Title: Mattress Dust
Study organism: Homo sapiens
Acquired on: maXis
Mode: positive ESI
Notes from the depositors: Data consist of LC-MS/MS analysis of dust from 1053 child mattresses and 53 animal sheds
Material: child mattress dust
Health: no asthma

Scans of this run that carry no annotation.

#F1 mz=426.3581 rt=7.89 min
95.0858;0.062
107.0849;0.023
109.1002;0.038
123.1161;0.036
149.1315;0.022
307.2632;1.000
308.2669;0.256
309.2687;0.025
426.3571;0.187

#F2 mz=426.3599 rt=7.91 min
95.0847;0.045
109.1001;0.040
123.1174;0.025
307.2640;1.000
308.2663;0.170
426.3582;0.161

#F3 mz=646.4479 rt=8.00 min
646.4487;1.000

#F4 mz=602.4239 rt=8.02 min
349.1875;0.035
602.4244;1.000

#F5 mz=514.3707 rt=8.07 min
261.1280;0.038
514.3715;1.000

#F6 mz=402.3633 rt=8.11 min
283.2674;1.000
283.8184;0.067
284.2686;0.640
285.2705;0.058
402.3600;0.217

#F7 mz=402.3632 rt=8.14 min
283.2670;1.000
283.8176;0.058
284.2682;0.540
285.2700;0.047
402.3605;0.188

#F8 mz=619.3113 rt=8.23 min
499.3633;0.086
500.3594;0.055
539.3578;0.027
617.3721;0.148
619.3111;1.000

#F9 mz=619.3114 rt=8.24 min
499.3637;0.063
500.3683;0.024
539.3584;0.020
617.3700;0.102
619.3122;1.000

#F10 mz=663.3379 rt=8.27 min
543.3873;0.072
544.3888;0.019
562.3970;0.018
563.4055;0.030
661.3214;0.017
661.4086;0.020
663.3371;1.000

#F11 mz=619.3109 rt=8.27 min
133.0849;0.028
499.3587;0.081
617.3663;0.028
619.3114;1.000

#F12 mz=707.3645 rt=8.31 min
587.4135;0.033
607.4298;0.034
707.3625;1.000

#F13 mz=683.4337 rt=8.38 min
605.4221;0.113
683.4338;1.000

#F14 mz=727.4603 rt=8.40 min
649.4490;0.020
727.4600;1.000

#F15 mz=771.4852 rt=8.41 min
771.4862;1.000

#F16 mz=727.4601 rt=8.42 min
727.4603;1.000

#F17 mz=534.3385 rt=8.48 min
133.0861;0.048
144.0764;0.026
166.0927;0.030
177.1104;0.048
188.1049;0.025
221.1416;0.023
289.1626;0.041
333.1855;0.028
377.2139;0.041
531.3844;0.050
531.8271;0.031
532.3401;0.023
532.3911;0.081
532.8314;0.025
534.3370;1.000

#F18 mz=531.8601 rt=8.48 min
133.0864;0.966
144.0753;1.000
147.0799;0.362
166.0897;0.810
177.1108;0.978
188.1039;0.353
247.2065;0.479
333.1892;0.948
375.2033;0.522
377.2139;0.825
399.2731;0.359
525.2888;0.344
529.3708;0.764

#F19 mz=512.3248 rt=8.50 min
133.0850;0.061
144.0765;0.029
166.0892;0.053
177.1149;0.059
289.1643;0.027
333.1867;0.051
375.1952;0.029
377.2111;0.029
378.2167;0.027
487.8026;0.023
509.3278;0.071
509.8146;0.034
510.3279;0.047
512.3237;1.000

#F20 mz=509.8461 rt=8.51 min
133.0842;0.027
243.1193;0.032
333.1875;0.028
421.2188;0.022
507.3295;1.000
508.3334;0.458

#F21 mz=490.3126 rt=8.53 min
133.0831;0.064
144.0762;0.041
177.1130;0.073
289.1635;0.052
333.1894;0.034
375.1953;0.041
377.2155;0.069
429.2757;0.038
487.3010;0.071
487.3600;0.126
488.2985;0.036
488.3632;0.118
490.3110;1.000

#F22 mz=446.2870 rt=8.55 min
133.0866;0.102
177.1131;0.049
221.1387;0.036
283.2642;0.111
284.2676;0.035
333.1879;0.092
334.2023;0.040
377.2126;0.071
438.2516;0.036
443.3355;0.073
443.7806;0.049
444.2824;0.042
444.3369;0.051
446.2848;1.000

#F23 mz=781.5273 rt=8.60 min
781.3850;0.013
781.5267;1.000

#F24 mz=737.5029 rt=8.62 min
737.5030;1.000

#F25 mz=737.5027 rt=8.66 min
133.0865;0.034
737.5007;1.000

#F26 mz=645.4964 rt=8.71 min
133.0848;0.982
169.1925;0.329
177.1112;1.000
213.2234;0.315
221.1351;0.285
265.1678;0.252
301.2751;0.305
561.3962;0.242

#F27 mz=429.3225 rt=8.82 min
311.2974;1.000
312.2993;0.213
429.3213;0.528

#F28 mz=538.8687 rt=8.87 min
124.0813;0.193
133.0856;1.000
134.0904;0.147
144.0765;0.723
166.0893;0.244
177.1131;0.726
178.1153;0.224
289.1634;0.319
333.1870;0.438
377.2186;0.277
385.2557;0.199
419.2216;0.263
525.2897;0.298

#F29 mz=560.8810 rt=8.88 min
102.0668;0.538
133.0854;0.481
144.0765;0.670
177.1137;0.459
282.2789;1.000
305.2456;0.370

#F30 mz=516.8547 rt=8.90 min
124.0787;0.165
133.0872;1.000
144.0760;0.611
155.0978;0.297
166.0865;0.264
177.1113;0.706
188.1034;0.172
221.1364;0.236
289.1615;0.271
305.2439;0.164
311.2945;0.289
312.2997;0.220
333.1889;0.183
375.2073;0.206
377.2169;0.446
413.2890;0.168
421.2360;0.274
430.3934;0.249

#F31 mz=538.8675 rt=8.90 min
133.0863;0.829
144.0763;0.741
166.0868;0.498
177.1127;1.000
283.2654;0.582
289.1622;0.858
331.1705;0.460

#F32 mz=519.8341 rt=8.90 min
133.0850;0.063
144.0772;0.044
166.0878;0.034
177.1130;0.122
282.2822;0.038
289.1656;0.041
333.1873;0.040
377.2214;0.047
463.2507;0.045
516.3260;0.048
516.8235;0.036
517.3707;0.429
519.8332;1.000

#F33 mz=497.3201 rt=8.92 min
133.0855;0.051
144.0751;0.041
166.0918;0.037
177.1118;0.043
178.1127;0.020
199.0945;0.018
221.1391;0.018
333.1913;0.034
334.1876;0.029
347.1718;0.016
377.2132;0.032
399.2726;0.015
421.2410;0.026
481.2632;0.026
494.3121;0.048
494.8139;0.048
495.3087;0.022
497.3199;1.000

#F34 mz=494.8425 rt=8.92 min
102.0652;0.334
117.0896;0.351
124.0782;0.292
131.0727;0.258
133.0855;0.728
134.0886;0.265
144.0761;0.701
166.0894;0.485
177.1114;1.000
221.1367;0.308
287.1440;0.226
289.1657;0.331
333.1880;0.731
375.2018;0.337
377.2132;0.655
378.2176;0.239
419.2240;0.324
481.2643;0.312

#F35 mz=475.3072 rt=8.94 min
133.0864;0.055
144.0759;0.044
166.0886;0.019
177.1123;0.043
282.2788;0.041
289.1649;0.032
331.1737;0.026
333.1856;0.087
334.1896;0.035
375.2112;0.018
377.2155;0.029
399.2831;0.018
419.2236;0.028
421.2374;0.022
437.2361;0.019
472.8008;0.024
473.3456;0.198
475.3056;1.000

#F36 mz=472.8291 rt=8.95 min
124.0797;0.169
133.0846;0.941
134.0854;0.169
144.0766;0.347
166.0863;0.252
177.1097;1.000
188.1022;0.235
221.1382;0.518
282.2785;0.224
289.1628;0.182
311.2909;0.319
333.1890;0.570
375.1972;0.248
377.2177;0.366
399.2734;0.202
421.2338;0.213
435.2290;0.185
443.3077;0.174

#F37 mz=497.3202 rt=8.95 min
133.0855;0.079
166.0895;0.051
177.1128;0.042
221.1363;0.044
289.1623;0.057
333.1908;0.042
375.2043;0.054
377.2178;0.047
481.2603;0.037
494.3173;0.034
494.8063;0.038
497.3179;1.000

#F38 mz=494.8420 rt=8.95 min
133.0836;0.767
144.0763;1.000
166.0882;0.466
177.1124;0.907
289.1650;0.434
333.1852;0.910
377.2116;0.437
481.2569;0.488

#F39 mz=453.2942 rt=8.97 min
133.0852;0.098
233.0652;0.027
289.1651;0.027
333.1924;0.027
377.2173;0.031
419.2239;0.042
428.2548;0.029
450.2882;0.041
450.7928;0.068
451.2879;0.058
453.2936;1.000

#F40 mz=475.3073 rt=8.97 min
133.0855;0.060
177.1112;0.097
221.1351;0.047
282.2814;0.067
289.1606;0.071
331.1768;0.046
377.2071;0.048
437.2383;0.069
463.2514;0.042
472.3013;0.099
473.3416;0.314
475.3063;1.000

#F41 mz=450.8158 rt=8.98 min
102.0675;0.348
133.0848;0.900
144.0765;0.541
161.0640;0.309
177.1107;1.000
221.1407;0.644
233.0689;0.320
277.0962;0.293
289.1595;0.445
333.1915;0.539
377.2163;0.428
419.2188;0.517
421.2403;0.301
437.2371;0.558

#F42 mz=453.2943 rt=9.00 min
133.0833;0.063
144.0764;0.120
177.1144;0.063
333.1914;0.115
453.2920;1.000

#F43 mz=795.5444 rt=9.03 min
795.5438;1.000

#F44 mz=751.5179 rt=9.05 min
751.5185;1.000

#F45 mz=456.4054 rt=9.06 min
95.0833;0.040
109.1015;0.049
337.3115;1.000
338.3134;0.349
339.3159;0.050
453.7946;0.048
456.4054;0.214

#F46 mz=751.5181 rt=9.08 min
133.0878;0.021
751.5167;1.000

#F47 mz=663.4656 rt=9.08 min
663.4660;1.000

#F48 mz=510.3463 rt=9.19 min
109.0975;0.022
133.0849;0.109
164.1282;0.032
177.1142;0.063
183.2066;0.023
244.0835;0.052
311.2946;1.000
312.2970;0.240
313.2993;0.041
327.2016;0.024
403.2643;0.032
429.2851;0.021
447.3123;0.030
510.3420;0.055

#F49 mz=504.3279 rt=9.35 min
133.0891;0.035
144.0761;0.033
166.0890;0.073
177.1107;0.086
333.1819;0.037
377.2110;0.045
481.2593;0.037
501.3748;0.075
502.3772;0.048
504.3271;1.000

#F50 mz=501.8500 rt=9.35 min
133.0859;0.641
144.0759;0.729
166.0903;0.443
177.1104;1.000
188.1034;0.486
333.1884;0.877
377.2136;0.514
481.2619;0.412

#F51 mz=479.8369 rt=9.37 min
133.0861;1.000
144.0765;0.523
155.0988;0.164
166.0885;0.195
177.1121;0.935
188.1047;0.249
221.1410;0.208
289.1630;0.198
333.1899;0.484
377.2168;0.650
419.2256;0.175
457.2984;0.176

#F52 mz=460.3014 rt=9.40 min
133.0874;0.055
177.1113;0.087
333.1887;0.033
377.2176;0.036
419.2317;0.028
437.2327;0.036
457.2929;0.036
457.7922;0.034
458.3045;0.027
460.2997;1.000

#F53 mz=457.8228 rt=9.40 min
133.0854;1.000
144.0775;0.385
177.1109;0.736
309.2768;0.849
310.2763;0.365
333.1885;0.525
377.2148;0.940
378.2209;0.391

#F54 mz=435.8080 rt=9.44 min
133.0892;1.000
144.0758;0.834
413.2638;0.713

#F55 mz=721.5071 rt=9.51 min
721.5063;1.000

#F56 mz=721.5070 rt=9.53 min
133.0862;0.007
721.5072;1.000

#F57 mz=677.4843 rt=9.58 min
135.0906;0.005
677.4839;1.000

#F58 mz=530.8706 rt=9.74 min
124.0782;0.296
133.0847;0.616
144.0753;1.000
177.1112;0.826
178.1180;0.292
289.1617;0.402
419.2344;0.254
479.2469;0.254
525.2858;0.238
526.3060;0.232
529.3355;0.481

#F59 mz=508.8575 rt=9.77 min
117.0903;0.263
133.0855;1.000
166.0895;0.450
177.1118;0.559
188.1028;0.432
289.1600;0.243
333.1894;0.476
377.2094;0.300
427.3328;0.617
481.2682;0.383

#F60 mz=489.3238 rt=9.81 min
133.0907;0.081
144.0760;0.176
177.1115;0.128
377.2094;0.069
481.2618;0.069
487.3551;0.087
489.3241;1.000

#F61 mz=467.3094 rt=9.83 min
133.0850;0.047
144.0768;0.041
333.1927;0.047
377.2170;0.064
467.3091;1.000

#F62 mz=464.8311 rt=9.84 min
133.0852;0.924
144.0768;0.946
166.0892;1.000
333.1827;0.660
377.2133;0.567
437.2312;0.670

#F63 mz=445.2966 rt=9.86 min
133.0894;0.162
311.2958;0.424
443.3329;0.235
445.2953;1.000

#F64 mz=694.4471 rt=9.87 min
133.0859;0.164
188.1008;0.061
221.1392;0.094
691.4910;0.195
692.5013;0.133
694.4481;1.000

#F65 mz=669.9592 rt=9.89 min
124.0785;0.184
133.0848;1.000
144.0770;0.742
155.0972;0.247
166.0903;0.533
177.1110;0.972
188.1030;0.271
210.1158;0.275
221.1391;0.263
232.1333;0.187
265.1593;0.227
289.1646;0.240
331.1780;0.213
333.1860;0.213

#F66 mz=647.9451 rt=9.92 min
133.0846;1.000
144.0770;0.523
166.0905;0.596
177.1109;0.813
178.1145;0.173
188.1012;0.555
210.1159;0.319
221.1390;0.203
225.2608;0.262
254.1413;0.258
265.1621;0.202
276.1570;0.170
287.1433;0.243
289.1610;0.358
309.1838;0.208
331.1656;0.208
333.1900;0.231
419.2262;0.231

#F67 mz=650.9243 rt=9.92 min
133.0860;0.103
144.0770;0.046
166.0871;0.038
177.1101;0.080
188.1022;0.065
232.1279;0.040
289.1611;0.052
647.4736;0.138
648.4698;0.101
650.9229;1.000

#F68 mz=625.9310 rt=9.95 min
133.0867;0.523
134.0868;0.262
144.0765;1.000
166.0893;0.418
177.1124;0.766
188.1012;0.382
210.1148;0.281
221.1395;0.308
254.1385;0.268
265.1689;0.164
289.1619;0.328
333.1871;0.265
377.2166;0.173
569.3012;0.189
613.3374;0.296

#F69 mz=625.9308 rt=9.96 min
133.0858;0.953
144.0757;1.000
166.0891;0.307
177.1115;0.502
210.1155;0.356
221.1362;0.377
289.1645;0.293
377.2098;0.297

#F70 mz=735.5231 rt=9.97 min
735.3157;0.014
735.5231;1.000

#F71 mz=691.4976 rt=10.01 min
133.0847;0.006
691.4980;1.000

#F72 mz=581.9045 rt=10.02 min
133.0855;1.000
144.0741;0.571
166.0871;0.684
177.1112;0.543
199.1323;0.726
210.1172;0.331
283.2636;0.675
289.1646;0.843
311.2937;0.927
331.1743;0.322
333.1883;0.316
569.3060;0.526

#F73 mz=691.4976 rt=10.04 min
133.0839;0.016
691.4973;1.000

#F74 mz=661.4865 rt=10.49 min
133.0869;0.007
661.4866;1.000
